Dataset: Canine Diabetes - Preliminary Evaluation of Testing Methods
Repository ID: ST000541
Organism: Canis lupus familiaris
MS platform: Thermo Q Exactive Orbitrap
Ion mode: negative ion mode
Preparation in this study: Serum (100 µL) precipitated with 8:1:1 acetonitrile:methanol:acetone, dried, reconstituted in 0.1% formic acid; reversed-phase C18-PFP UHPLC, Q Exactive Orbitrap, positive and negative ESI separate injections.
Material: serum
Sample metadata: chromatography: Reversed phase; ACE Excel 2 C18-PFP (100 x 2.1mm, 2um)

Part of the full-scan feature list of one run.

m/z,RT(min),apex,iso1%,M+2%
162.839,5.97,3.1e5,-,-
153.023,5.97,6.4e5,-,-
164.836,5.99,1.2e5,-,-
160.842,5.99,3.5e5,-,-
131.035,6.01,1.8e5,-,-
92.025,6.04,1.5e5,-,-
92.025,6.07,1.7e5,-,-
246.073,6.08,1.7e5,9,-
282.050,6.08,7.5e4,-,-
158.009,6.08,9.2e4,-,-
84.009,6.09,3.8e5,-,-
148.025,6.09,1.5e5,-,-
201.015,6.09,8.4e4,-,-
127.999,6.09,7.2e4,-,-
403.048,6.09,1.1e5,-,-
365.051,6.09,1.0e5,-,-
625.153,6.09,8.8e4,29,-
189.999,6.09,7.5e4,-,-
535.154,6.10,5.9e5,25,8
313.079,6.10,3.9e5,15,-
557.136,6.10,1.7e5,27,-
368.085,6.10,9.4e4,18,-
135.031,6.10,3.5e5,6,-
379.051,6.10,3.1e5,-,-
92.007,6.10,2.4e5,-,-
397.031,6.10,2.3e5,17,-
269.089,6.10,2.2e5,11,-
92.025,6.10,1.8e5,-,-
325.032,6.10,1.6e5,-,-
155.010,6.10,8.0e4,-,-
381.067,6.10,9.5e4,9,-
115.999,6.10,8.6e4,-,-
98.024,6.11,1.7e5,-,-
92.025,6.12,1.8e5,-,-
92.025,6.14,1.9e5,-,-
88.965,6.14,1.5e5,-,-
112.004,6.15,1.7e5,-,-
146.939,6.16,1.8e5,-,-
181.037,6.19,1.4e5,-,-
277.086,6.20,9.7e4,18,-
159.066,6.21,3.2e5,8,-
92.025,6.21,1.8e5,-,-
97.065,6.21,7.5e4,-,-
169.098,6.21,2.4e5,9,-
142.087,6.21,1.6e5,-,-
89.011,6.21,1.1e5,-,-
75.008,6.22,1.8e5,-,-
221.940,6.22,1.3e5,-,-
97.004,6.22,3.2e5,-,-
148.955,6.22,1.6e5,-,-
146.010,6.22,1.1e5,-,-
175.061,6.22,1.0e5,-,-
222.936,6.22,7.3e4,-,-
133.014,6.23,4.2e5,5,-
170.092,6.23,3.1e5,-,-
132.995,6.23,2.4e5,-,-
92.025,6.23,2.1e5,-,-
142.015,6.23,1.1e5,-,-
144.030,6.23,1.0e5,-,-
115.015,6.23,8.1e4,-,-
413.102,6.23,7.2e4,22,-
372.079,6.23,3.3e5,19,-
328.090,6.23,2.9e5,11,-
138.031,6.23,1.8e5,8,-
350.072,6.23,1.5e5,14,-
233.062,6.23,1.4e5,-,-
171.041,6.23,1.3e5,-,-
117.019,6.23,1.1e5,-,-
289.944,6.23,1.0e5,-,-
226.072,6.23,1.0e5,9,-
96.009,6.23,1.0e5,-,-
149.009,6.23,7.1e4,-,-
130.015,6.23,5.8e5,4,-
103.003,6.23,3.8e5,-,-
114.020,6.23,2.7e5,-,-
92.007,6.23,2.3e5,-,-
316.067,6.23,1.8e5,20,88
132.030,6.23,1.6e5,-,-
157.025,6.23,1.5e5,-,-
93.007,6.23,1.0e5,-,-
187.036,6.23,1.0e5,-,-
100.988,6.23,8.0e4,-,-
180.067,6.24,2.3e5,11,-
338.019,6.24,1.1e5,12,-
210.972,6.24,1.0e5,-,-
564.193,6.24,8.5e4,30,-
188.986,6.24,1.9e5,9,-
99.020,6.24,1.4e5,-,-
310.002,6.24,1.4e5,15,-
215.032,6.24,7.8e4,-,-
300.047,6.25,1.7e5,-,-
362.017,6.25,1.2e5,-,-
335.101,6.26,7.9e4,-,-
117.056,6.28,3.2e5,6,-
118.015,6.28,2.0e5,-,-
92.007,6.30,2.2e5,-,-
92.025,6.30,1.9e5,8,-
315.083,6.31,1.2e5,14,-
305.054,6.31,1.2e5,17,30
92.025,6.32,1.8e5,-,-
204.005,6.35,7.1e4,-,-
290.055,6.35,6.3e5,11,30
368.071,6.35,4.3e5,14,-
254.078,6.35,4.2e5,11,-
390.079,6.35,3.8e5,17,2
346.089,6.35,2.6e5,14,-
92.007,6.36,2.1e5,-,-
412.061,6.36,1.8e5,14,-
88.966,6.36,1.1e5,-,-
256.094,6.36,8.2e4,-,-
326.124,6.36,8.0e4,-,-
159.077,6.38,2.7e5,6,-
116.072,6.38,2.1e5,3,-
278.064,6.39,1.7e5,13,7
103.015,6.40,1.4e5,-,-
220.065,6.41,1.6e5,14,-
92.025,6.41,2.0e5,-,-
246.073,6.48,4.0e5,9,-
282.050,6.48,3.4e5,8,31
360.066,6.48,9.6e4,-,-
275.065,6.49,4.3e5,12,-
169.025,6.49,1.2e5,-,-
156.067,6.49,9.1e4,-,-
336.068,6.49,9.0e4,-,-
86.024,6.49,7.3e4,-,-
102.019,6.49,1.3e5,-,-
337.035,6.49,1.2e5,14,-
209.093,6.49,1.1e5,12,-
236.056,6.49,1.1e5,-,-
153.031,6.49,9.4e4,-,-
139.015,6.49,9.0e4,-,-
343.053,6.49,7.1e4,-,-
173.045,6.50,2.9e5,6,-
144.045,6.50,8.5e4,-,-
158.082,6.51,8.8e4,-,-
92.025,6.54,2.3e5,-,-
96.960,6.55,9.6e4,-,-
205.072,6.56,1.9e5,8,-
89.010,6.58,8.9e4,-,-
293.054,6.59,9.1e4,-,-
303.083,6.59,8.6e4,-,-
188.093,6.61,1.7e5,9,-
286.091,6.63,2.0e5,12,-
308.099,6.63,1.9e5,14,-
254.080,6.63,1.1e5,-,-
169.098,6.63,3.6e5,11,-
142.087,6.63,2.4e5,8,-
146.961,6.65,2.8e5,-,-
96.009,6.65,1.1e5,-,-
188.056,6.65,9.6e4,-,-
203.002,6.65,7.6e4,-,-
219.077,6.66,1.6e5,11,-
149.028,6.67,9.8e4,-,-
281.089,6.68,1.0e5,-,-
213.088,6.69,8.9e4,-,-
250.969,6.70,1.4e5,9,9
158.082,6.70,9.7e4,-,-
221.057,6.71,7.0e4,-,-
89.024,6.72,2.9e5,5,-
98.024,6.72,2.3e5,5,-
92.025,6.72,2.3e5,-,-
296.100,6.72,9.5e4,-,-
84.009,6.73,4.7e5,-,-
327.094,6.73,1.9e5,12,-
99.020,6.73,1.8e5,-,-
97.040,6.73,8.2e4,-,-
225.088,6.73,4.4e5,12,-
317.065,6.73,8.4e4,-,-
130.087,6.73,1.3e5,-,-
186.041,6.73,9.0e4,-,-
248.990,6.74,2.3e5,10,9
212.054,6.74,7.7e4,-,-
143.071,6.75,2.0e5,-,-
322.087,6.75,8.1e4,-,-
127.015,6.77,1.4e5,-,-
265.083,6.78,7.8e4,-,-
92.025,6.78,2.0e5,-,-
261.985,6.80,3.9e5,8,10
234.974,6.80,1.7e5,10,10
235.072,6.80,2.4e5,16,-
187.109,6.80,1.1e5,-,-
88.966,6.81,7.2e4,-,-
284.089,6.81,1.3e5,-,-
330.094,6.81,1.1e5,18,-
286.984,6.82,9.4e4,-,-
217.989,6.82,7.0e4,-,-
92.025,6.82,2.0e5,-,-
129.031,6.82,1.0e5,-,-
250.969,6.82,1.2e5,-,-
143.046,6.82,7.8e4,-,-
227.104,6.83,1.7e5,13,-
245.114,6.83,5.5e5,12,-
267.096,6.83,7.5e4,-,-
157.051,6.84,2.4e5,7,-
290.034,6.84,1.6e5,13,-
178.977,6.85,9.2e4,-,-
126.020,6.85,8.4e4,-,-
230.997,6.87,1.1e5,-,-
131.071,6.87,2.0e5,8,-
470.151,6.87,1.5e5,15,-
219.077,6.88,1.4e5,14,-
448.143,6.88,1.0e5,20,-
288.018,6.88,3.5e5,12,5
233.012,6.88,2.9e5,11,5
197.043,6.88,2.0e5,-,-
259.013,6.88,7.2e4,-,-
206.046,6.90,7.5e4,-,-
107.025,6.90,1.5e5,-,-
141.031,6.91,3.0e5,-,-
137.036,6.91,1.3e5,-,-
127.040,6.91,1.2e5,-,-
125.036,6.92,2.2e5,6,-
111.020,6.92,1.8e5,-,-
218.049,6.93,1.4e5,16,-
435.141,6.93,8.4e4,20,-
181.051,6.94,2.6e5,-,-
176.039,6.94,2.3e5,15,6
84.009,6.95,4.2e5,6,-
174.056,6.96,9.4e4,-,-
309.109,6.97,1.2e5,20,-
308.117,6.97,8.1e4,-,-
277.083,6.98,8.4e4,22,-
226.070,6.99,8.9e4,-,-
123.020,7.01,1.3e5,6,-
310.116,7.03,1.4e5,15,-
167.032,7.04,9.2e4,-,-
302.136,7.07,1.0e5,12,-
266.020,7.07,7.3e4,-,-
221.093,7.07,7.0e4,17,-
276.049,7.08,2.7e5,14,-
244.038,7.08,8.2e4,18,37
248.960,7.08,9.3e4,-,-
275.089,7.09,1.3e5,-,-
116.072,7.10,7.5e4,-,-
226.070,7.10,1.1e5,-,-
227.104,7.11,2.2e5,12,-
233.012,7.11,8.0e4,-,-
108.020,7.13,1.0e5,-,-
95.025,7.13,8.2e4,-,-
245.114,7.14,5.1e5,11,-
284.035,7.14,1.8e5,11,-
176.075,7.14,1.5e5,14,-
267.096,7.14,7.9e4,-,-
165.023,7.15,2.0e5,15,-
259.130,7.16,1.5e5,10,-
253.119,7.18,2.0e5,16,-
234.080,7.19,3.8e5,12,5
279.102,7.19,1.0e5,-,-
229.156,7.19,9.6e4,-,-
233.012,7.20,1.4e5,10,-
92.025,7.20,1.8e5,-,-
109.041,7.21,1.8e5,-,-
136.052,7.21,1.3e5,-,-
245.114,7.21,1.3e5,-,-
278.070,7.21,1.2e5,14,-
164.957,7.22,1.2e5,-,-
219.087,7.23,2.0e5,9,-
313.057,7.23,3.7e5,16,-
157.051,7.23,2.0e5,-,-
274.976,7.24,1.6e5,-,-
137.060,7.24,1.0e5,-,-
285.005,7.24,5.3e5,10,4
261.007,7.24,1.7e5,15,-
346.975,7.24,1.2e5,13,-
352.992,7.24,1.0e5,-,-
328.995,7.24,9.8e4,-,-
248.096,7.26,1.7e5,13,-
144.067,7.26,7.4e4,-,-
190.054,7.27,4.2e5,13,5
92.025,7.27,1.6e5,-,-
123.902,7.27,1.9e5,-,-
230.997,7.28,7.6e4,-,-
125.900,7.29,1.1e5,-,-
92.007,7.29,2.6e5,-,-
114.936,7.29,7.0e4,-,-
171.012,7.29,6.9e4,-,-
136.863,7.30,3.3e5,-,-
99.045,7.31,1.9e5,-,-
187.061,7.31,1.5e5,-,-
143.071,7.31,1.2e5,-,-
143.035,7.31,1.1e5,-,-
92.025,7.32,1.5e5,-,-
128.035,7.33,8.7e4,-,-
79.956,7.33,1.4e5,-,-
281.112,7.33,1.1e5,-,-
216.981,7.34,6.1e5,10,-
122.036,7.35,2.0e5,-,-
94.037,7.36,7.1e4,-,-
170.833,7.37,8.5e4,-,-
230.949,7.37,4.4e5,-,-
79.956,7.37,3.8e5,-,-
127.051,7.37,1.1e5,-,-
234.991,7.37,8.5e4,-,-
180.067,7.37,7.0e4,-,-
284.968,7.38,3.9e5,-,-
252.948,7.38,2.0e5,-,-
223.073,7.38,1.6e5,-,-
116.035,7.38,1.5e5,-,-
370.966,7.38,1.4e5,-,-
430.943,7.38,1.1e5,15,-
125.024,7.38,1.0e5,-,-
180.041,7.38,9.9e4,-,-
292.920,7.38,9.8e4,-,-
94.037,7.38,8.5e4,-,-
164.072,7.38,8.0e4,-,-
392.048,7.38,4.2e5,21,9
197.808,7.38,2.3e5,-,-
199.805,7.38,1.0e5,-,-
195.810,7.38,1.7e5,-,-
158.846,7.38,1.2e5,-,-
436.959,7.38,7.4e4,-,-
164.836,7.39,6.0e5,-,-
370.937,7.39,1.6e5,-,-
346.990,7.39,2.3e5,-,-
369.975,7.39,2.3e5,-,-
308.966,7.40,2.5e5,-,-
232.946,7.40,1.7e5,-,-
166.833,7.40,7.7e4,-,-
303.952,7.40,7.4e4,-,-
212.002,7.40,3.2e5,11,-
188.986,7.40,1.7e5,-,-
318.921,7.40,1.1e5,-,-
230.049,7.41,7.1e4,-,-
365.135,7.41,2.6e5,16,-
238.018,7.42,5.6e5,13,-
96.960,7.42,2.9e5,-,-
325.036,7.42,9.0e4,13,-
124.052,7.42,8.3e4,-,-
124.040,7.42,8.3e4,-,-
227.103,7.43,1.5e5,-,-
251.103,7.43,7.2e4,-,-
197.043,7.44,6.2e5,7,-
131.071,7.44,5.7e5,7,-
217.017,7.44,3.0e5,-,-
230.996,7.44,2.0e5,13,-
259.013,7.44,1.9e5,12,-
202.087,7.44,1.4e5,18,14
246.077,7.44,1.3e5,15,-
332.150,7.44,1.1e5,29,-
110.025,7.44,1.8e5,-,-
187.014,7.44,1.1e5,-,-
186.077,7.44,7.4e4,-,-
178.949,7.45,9.9e4,-,-
229.155,7.45,9.7e4,-,-
257.969,7.45,7.7e4,-,-
151.040,7.45,5.5e5,-,-
305.963,7.45,8.7e4,-,-
208.062,7.45,7.4e4,-,-
92.007,7.46,2.4e5,-,-
221.093,7.46,1.3e5,13,-
204.030,7.47,9.6e4,-,-
247.028,7.47,8.1e4,-,-
203.997,7.47,7.9e4,-,-
311.008,7.47,2.6e5,13,11
239.009,7.47,2.6e5,10,33
199.061,7.47,1.7e5,-,-
385.090,7.47,1.3e5,25,-
163.040,7.47,1.3e5,-,-
377.031,7.47,9.7e4,24,-
217.027,7.47,8.0e4,-,-
317.025,7.47,1.3e5,17,-
135.045,7.47,1.1e5,-,-
230.103,7.47,1.0e5,-,-
293.028,7.47,9.8e4,-,-
378.996,7.47,6.9e4,-,-
299.071,7.48,4.2e5,16,-
252.033,7.48,1.8e5,16,-
202.108,7.49,3.6e5,9,-
319.097,7.49,1.1e5,17,-
167.038,7.49,1.2e5,-,-
287.103,7.50,1.3e5,17,-
279.098,7.51,1.2e5,17,-
164.927,7.52,5.7e5,-,-
180.973,7.52,4.3e5,-,-
166.924,7.52,1.8e5,-,-
295.091,7.52,1.7e5,15,-
158.979,7.52,1.6e5,-,-
216.066,7.52,1.3e5,-,-
195.114,7.52,1.2e5,16,-
411.126,7.52,1.1e5,19,-
180.900,7.52,8.7e4,-,-
262.072,7.52,8.1e4,-,-
172.077,7.52,7.4e4,-,-
190.928,7.52,4.6e5,-,-
242.943,7.52,4.2e5,-,-
208.061,7.53,3.7e5,12,-
146.939,7.53,3.0e5,-,-
242.050,7.53,1.4e5,15,-
275.115,7.53,1.1e5,18,-
140.986,7.53,7.7e4,-,-
230.997,7.54,3.6e5,9,5
92.025,7.54,1.5e5,-,-
310.931,7.54,7.9e4,-,-
234.974,7.55,6.1e5,9,8
304.914,7.55,1.1e5,-,-
232.914,7.55,8.0e4,-,-
187.072,7.56,8.2e4,-,-
401.156,7.56,1.7e5,21,-
157.051,7.56,3.7e5,7,-
172.098,7.56,1.4e5,-,-
